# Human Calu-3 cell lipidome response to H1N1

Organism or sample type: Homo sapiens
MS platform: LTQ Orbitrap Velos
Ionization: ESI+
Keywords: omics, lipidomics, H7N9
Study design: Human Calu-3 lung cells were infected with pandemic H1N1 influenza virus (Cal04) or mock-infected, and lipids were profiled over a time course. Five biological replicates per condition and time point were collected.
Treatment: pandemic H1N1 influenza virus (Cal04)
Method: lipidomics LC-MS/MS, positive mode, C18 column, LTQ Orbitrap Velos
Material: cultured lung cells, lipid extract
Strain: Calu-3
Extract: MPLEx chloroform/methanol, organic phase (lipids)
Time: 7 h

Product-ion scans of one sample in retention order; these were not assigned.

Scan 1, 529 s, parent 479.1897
111.019 5
147.115 1
163.050 9
175.013 1
179.044 8
181.023 22
193.060 7
227.043 3
231.075 1
239.043 1
257.053 2
283.105 12
295.105 1
313.115 34
339.169 2
367.065 2
369.177 76
393.117 5
423.127 84
449.178 6
479.189 100

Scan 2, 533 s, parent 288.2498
106.085 100
177.065 4
178.068 13
227.197 34
265.937 2
270.239 5
271.086 1
288.246 19

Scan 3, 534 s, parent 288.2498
82.029 1
88.105 8
106.069 100
177.098 2
178.139 6
180.079 2
185.016 1
197.111 2
199.012 2
201.235 1
202.964 4
209.069 2
226.192 2
227.146 49
228.065 7
232.198 1
243.226 3
247.027 1
252.190 3
253.190 6
260.176 1
270.204 28
271.141 15
271.929 1

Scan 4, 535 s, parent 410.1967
99.050 13
101.063 14
117.101 27
120.088 5
206.257 8
218.992 61
233.136 10
236.126 33
280.207 7
283.689 6
310.146 12
312.277 6
318.189 16
324.916 11
335.037 11
339.160 9
346.245 6
347.059 15
347.792 6
349.068 5
350.073 12
352.053 100
366.793 11
369.134 15
374.211 11
379.220 6
391.974 90
393.153 80

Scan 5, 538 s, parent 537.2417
147.078 100
149.043 44
150.042 7
179.036 5
184.071 7
221.081 8
222.083 5
223.062 4
224.060 7
227.922 7
257.067 6
281.047 37
282.048 41
283.048 19
299.057 47
300.058 46
342.018 5
343.767 4
344.971 9
345.972 13
359.153 11
360.025 7
369.176 7
403.140 29
415.032 7
416.031 32
423.125 10
479.189 30

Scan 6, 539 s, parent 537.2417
281.036 12
282.098 10
329.130 2
397.862 1
403.195 56
419.129 2
445.052 1
449.348 1
453.157 2
455.155 2
462.757 1
474.067 2
476.563 2
477.200 1
477.981 5
479.185 79
479.804 4
491.205 1
493.171 2
501.006 2
502.260 2
504.047 36
504.812 2
519.136 23
520.118 100
520.954 3
527.773 3
528.994 2

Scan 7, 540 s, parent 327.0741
104.992 37
121.062 2
123.105 2
129.089 2
133.079 4
174.881 7
179.052 2
205.043 15
207.061 6
212.906 2
221.209 3
223.081 13
249.101 3
251.002 100
253.143 7
255.056 3
265.009 1
267.033 6
268.244 2
270.883 5
281.162 5
282.941 2
284.259 3
295.277 2
299.223 3
309.127 35
310.280 4
311.822 1

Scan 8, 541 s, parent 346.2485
97.071 7
166.127 12
189.002 9
200.168 13
207.249 15
211.915 14
224.080 9
227.048 31
228.254 11
241.218 9
243.184 32
247.079 10
249.176 8
249.963 11
258.036 10
261.108 21
264.133 25
271.266 9
272.233 8
301.118 14
302.063 46
304.096 12
304.956 14
314.266 41
316.773 7
318.982 10
328.138 85
329.126 100

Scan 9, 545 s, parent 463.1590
147.115 2
275.004 19
351.035 17
407.097 100
463.158 48

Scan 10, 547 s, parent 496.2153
211.051 5
212.061 5
311.370 2
357.312 4
364.015 2
370.154 10
375.227 2
398.034 2
399.069 2
407.025 4
409.294 3
411.001 2
412.119 3
421.884 2
436.127 3
438.165 4
439.176 12
440.095 35
452.060 2
455.441 2
459.822 3
461.160 2
466.197 2
478.201 23
479.173 100
480.032 2
487.324 3
488.365 2

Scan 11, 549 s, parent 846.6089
341.289 3
374.341 5
439.251 2
452.112 2
474.857 2
506.351 4
561.755 4
562.413 11
564.249 16
604.418 2
605.715 4
632.784 4
639.617 3
659.488 6
660.657 7
661.653 100
679.196 2
726.749 2
727.957 2
741.035 3
748.804 4
757.354 2
759.693 18
786.581 2
791.443 2
802.273 2
803.169 2
828.413 3

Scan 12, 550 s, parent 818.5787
297.086 3
323.191 2
362.326 2
421.360 3
536.374 3
541.320 2
550.209 4
562.735 2
564.336 2
585.063 2
619.557 3
633.683 100
653.410 3
698.887 2
720.775 6
729.245 10
731.461 30
755.836 6
775.368 2
780.219 4
783.262 51
784.626 6
785.611 3
787.289 2
800.206 6
801.154 14
801.807 3
816.207 2

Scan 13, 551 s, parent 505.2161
265.314 10
287.263 7
306.178 9
331.124 8
346.350 7
356.356 7
358.101 8
361.435 12
376.230 7
401.059 7
419.818 11
433.029 8
442.163 17
443.213 13
445.308 36
447.216 14
456.435 8
459.185 21
461.264 13
463.302 10
468.948 11
470.378 9
473.392 8
477.931 13
487.288 100
488.344 32
489.334 10
496.264 13

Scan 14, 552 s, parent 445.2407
105.108 7
206.096 9
207.113 13
221.174 10
251.226 7
269.103 7
283.040 8
285.803 18
303.231 21
310.222 15
325.225 10
331.101 14
340.935 13
357.158 13
360.175 14
364.884 10
369.231 18
377.241 25
385.259 31
386.024 9
386.942 38
401.027 23
403.142 14
409.226 20
427.241 100
428.188 23
429.139 80
436.904 42

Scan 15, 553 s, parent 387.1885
101.059 2
175.013 12
227.043 1
231.075 7
275.064 9
331.126 100
387.188 11

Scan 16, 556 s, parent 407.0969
157.092 1
177.007 2
201.093 2
210.945 1
230.917 2
253.134 1
269.122 1
305.073 1
307.202 2
319.221 2
328.232 1
339.128 1
347.042 1
350.971 100
352.021 6
357.115 1
361.208 2
362.147 3
371.139 1
372.340 2
376.191 1
388.387 4
389.246 30
390.168 5
391.240 1

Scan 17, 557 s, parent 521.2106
222.176 5
249.087 4
268.235 4
270.109 5
285.185 5
291.120 5
292.968 4
359.369 5
369.349 7
403.123 14
433.414 8
436.189 5
437.245 4
448.449 4
461.057 18
462.361 5
463.322 48
464.065 5
465.165 39
477.122 13
486.233 8
493.847 5
502.557 4
503.351 42
504.410 100
505.322 7
507.992 5
512.832 14

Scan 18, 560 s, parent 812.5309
184.077 2
190.137 2
207.893 87
208.776 3
297.346 2
430.905 2
454.272 5
492.491 2
505.225 3
506.694 2
530.381 2
546.523 2
548.366 2
560.269 1
605.636 100
627.572 78
628.854 3
645.640 7
690.005 4
714.617 70
715.236 2
725.516 90
738.495 2
749.380 2
772.164 2
794.483 6
795.356 2
803.361 2

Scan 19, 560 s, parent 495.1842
127.014 3
179.044 4
181.023 8
195.039 4
209.054 3
211.070 5
227.043 1
231.074 1
239.044 1
257.054 1
283.106 7
313.116 20
329.110 1
339.167 2
369.177 52
383.060 3
387.189 1
409.111 1
433.147 2
439.122 74
465.172 2
495.183 100

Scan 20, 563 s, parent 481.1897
111.019 2
163.050 3
164.053 1
165.056 1
179.044 2
180.048 1
181.024 4
182.027 2
183.028 2
186.917 1
193.060 2
194.062 1
195.036 1
195.062 1
283.105 2
284.108 3
285.113 2
313.115 4
314.119 6
315.121 6
323.059 1
369.177 6
370.181 16
371.184 27
423.126 4
424.131 24
425.133 38
481.195 100

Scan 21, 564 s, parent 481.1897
313.112 1
314.221 2
368.124 1
369.250 4
370.207 13
371.192 11
405.810 1
420.866 3
423.218 13
424.141 71
425.143 60
426.116 2
454.137 2
462.465 3
463.530 13
464.214 100
472.713 2

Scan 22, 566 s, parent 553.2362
166.999 3
365.774 3
397.259 2
403.405 3
409.363 3
415.247 2
419.196 3
422.069 3
446.463 2
466.032 2
468.075 3
469.045 6
477.137 3
479.250 5
480.245 4
490.370 4
493.052 9
495.203 100
496.230 3
502.041 2
509.032 10
512.225 3
517.231 4
521.207 6
523.774 2
535.174 31
536.326 9
544.553 3

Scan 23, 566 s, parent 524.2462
108.043 1
163.050 2
179.044 1
181.024 2
184.071 2
189.125 2
193.060 1
283.105 2
313.115 4
369.178 19
423.127 30
479.189 100

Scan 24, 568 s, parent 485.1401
184.058 9
211.190 6
213.203 5
297.350 6
301.354 8
325.017 6
345.240 5
355.250 11
357.192 9
364.201 5
373.265 10
383.281 5
399.997 8
409.328 9
417.450 11
421.976 5
425.178 60
426.206 7
427.306 30
429.120 23
439.233 14
440.490 12
441.285 11
443.161 6
458.849 12
467.239 100
468.457 58
476.577 15

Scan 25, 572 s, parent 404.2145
217.928 6
220.014 6
222.123 6
284.229 30
286.235 6
299.078 11
311.308 5
318.960 8
330.175 15
332.222 6
341.183 25
343.816 18
348.116 5
351.067 7
358.122 5
359.391 8
360.074 11
362.732 23
367.976 7
368.861 6
372.183 7
372.846 5
376.327 12
377.097 9
386.147 76
387.240 100
389.733 7
404.217 42

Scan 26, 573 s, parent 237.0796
105.032 2
116.967 84
134.977 11
152.987 2
195.033 100
219.135 2
227.922 3

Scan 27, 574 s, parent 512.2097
104.106 37
126.101 18
184.070 100
188.988 5
205.819 5
214.804 5
233.849 5
240.157 4
330.803 6
420.404 5
476.047 5
501.027 6
505.751 6

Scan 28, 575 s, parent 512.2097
126.080 5
184.110 10
261.088 4
318.802 3
330.195 4
332.214 3
339.199 3
346.364 3
393.728 2
402.257 6
404.994 3
406.358 3
420.267 4
427.118 8
439.984 3
442.387 6
451.907 10
454.291 8
465.446 5
466.453 8
467.317 9
468.091 9
471.244 3
483.126 6
494.300 50
495.305 100
503.441 7
504.481 3

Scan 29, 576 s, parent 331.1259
83.119 8
156.980 2
174.975 63
181.073 8
198.144 2
201.037 2
203.099 2
217.026 3
219.001 2
227.037 9
231.080 51
239.195 3
243.081 3
251.851 2
252.966 25
255.055 13
267.053 2
270.303 3
273.279 5
275.008 100
276.283 2
281.158 3
285.179 4
295.157 6
299.314 5
303.117 2
313.154 21
314.311 4

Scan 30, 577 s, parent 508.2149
122.066 15
253.112 3
394.768 3
405.985 3
409.116 3
410.347 4
417.108 4
421.270 3
423.074 5
426.250 3
429.344 3
430.327 4
446.096 4
448.324 8
449.373 7
451.926 4
460.017 3
463.264 100
466.513 3
473.310 4
476.107 3
480.916 4
485.851 3
490.137 24
491.212 15
492.018 3
499.828 18
500.545 3
